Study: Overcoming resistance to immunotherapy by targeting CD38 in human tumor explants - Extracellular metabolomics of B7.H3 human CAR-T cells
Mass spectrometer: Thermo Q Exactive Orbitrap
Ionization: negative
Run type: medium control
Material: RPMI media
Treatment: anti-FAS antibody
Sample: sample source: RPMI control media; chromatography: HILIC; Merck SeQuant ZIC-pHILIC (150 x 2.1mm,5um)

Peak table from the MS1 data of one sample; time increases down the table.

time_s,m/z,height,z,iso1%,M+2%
246,370.869,2.6e5,-,-,-
246,310.902,2.1e5,-,-,-
247,135.031,2.8e5,-,-,-
247,291.097,2.6e5,-,-,-
248,249.062,2.0e6,1,11,-
248,115.040,1.5e6,-,-,-
248,181.995,7.0e5,-,-,-
248,255.062,3.8e5,-,-,-
248,468.104,3.0e5,-,-,-
249,123.056,1.1e6,1,7,-
249,479.197,5.9e5,1,32,-
249,564.112,3.0e5,1,30,-
249,686.206,2.6e5,-,-,-
249,246.033,2.4e5,1,26,-
252,132.057,1.8e6,-,-,-
252,145.052,1.2e6,-,-,-
252,121.052,9.9e5,-,-,-
252,171.067,9.6e5,-,-,-
252,148.051,8.2e5,-,-,-
252,163.062,8.2e5,-,-,-
252,118.041,7.8e5,-,-,-
252,130.041,6.1e5,-,-,-
252,157.052,6.1e5,-,-,-
252,133.052,6.1e5,-,-,-
252,186.040,5.6e5,-,-,-
252,159.067,5.6e5,-,-,-
252,186.078,5.1e5,-,-,-
252,134.036,5.1e5,-,-,-
252,175.062,5.0e5,-,-,-
252,122.036,5.0e5,-,-,-
252,158.046,4.7e5,-,-,-
252,147.067,4.4e5,-,-,-
252,136.051,4.1e5,-,-,-
252,198.078,4.0e5,-,-,-
252,225.088,3.9e5,-,-,-
252,214.073,3.8e5,-,-,-
252,202.073,3.8e5,-,-,-
252,187.062,3.6e5,-,-,-
252,177.078,3.4e5,-,-,-
252,172.063,3.4e5,-,-,-
252,189.078,3.2e5,-,-,-
252,162.067,3.1e5,-,-,-
252,173.046,3.1e5,-,-,-
252,119.025,2.9e5,-,-,-
252,150.067,2.8e5,-,-,-
252,112.040,2.8e5,-,-,-
252,216.088,2.7e5,-,-,-
252,185.082,2.4e5,-,-,-
252,146.072,2.4e5,-,-,-
252,255.099,2.2e5,-,-,-
252,108.020,2.2e5,-,-,-
252,211.061,2.2e5,-,-,-
252,256.093,2.2e5,-,-,-
253,328.061,4.6e5,1,17,-
253,158.082,2.7e5,-,-,-
254,469.100,1.3e6,1,20,-
254,161.045,6.0e5,-,-,-
254,439.090,3.0e5,-,-,-
254,525.066,2.6e5,-,-,-
255,242.012,1.5e6,1,11,-
255,124.040,3.0e5,-,-,-
255,154.998,2.7e5,-,-,-
255,153.991,2.2e5,-,-,-
255,96.985,2.2e5,-,-,-
256,607.172,3.5e5,1,34,-
256,360.156,3.1e5,-,-,-
256,261.061,2.1e5,-,-,-
258,685.203,6.6e5,-,-,-
258,257.030,6.4e5,1,10,-
258,241.035,5.3e5,-,-,-
258,232.924,5.2e5,-,-,-
258,297.084,2.8e5,-,-,-
259,285.025,8.6e5,1,16,-
259,218.563,3.3e5,-,-,-
259,594.122,2.5e5,1,35,-
259,100.040,2.2e5,-,-,-
260,75.009,1.5e6,-,-,-
260,389.091,1.1e6,-,-,-
260,131.071,3.4e5,-,-,-
260,306.985,2.6e5,-,-,-
260,215.056,2.1e5,-,-,-
262,103.003,7.3e5,-,-,-
262,438.134,6.1e5,1,27,-
262,160.061,2.6e5,-,-,-
262,479.160,2.1e5,-,-,-
264,170.046,9.7e5,1,9,-
264,463.118,7.9e5,-,-,-
264,224.056,4.0e5,-,-,-
264,132.012,3.7e5,-,-,-
264,345.066,3.5e5,-,-,-
264,351.077,3.0e5,-,-,-
266,353.049,1.3e6,1,31,-
266,87.009,8.3e5,-,-,-
266,640.219,4.9e5,1,33,-
266,725.195,4.9e5,-,-,-
266,188.986,2.6e5,-,-,-
266,310.090,2.5e5,-,-,-
266,307.141,2.2e5,-,-,-
267,277.017,1.1e6,1,13,-
267,408.105,5.7e5,1,22,-
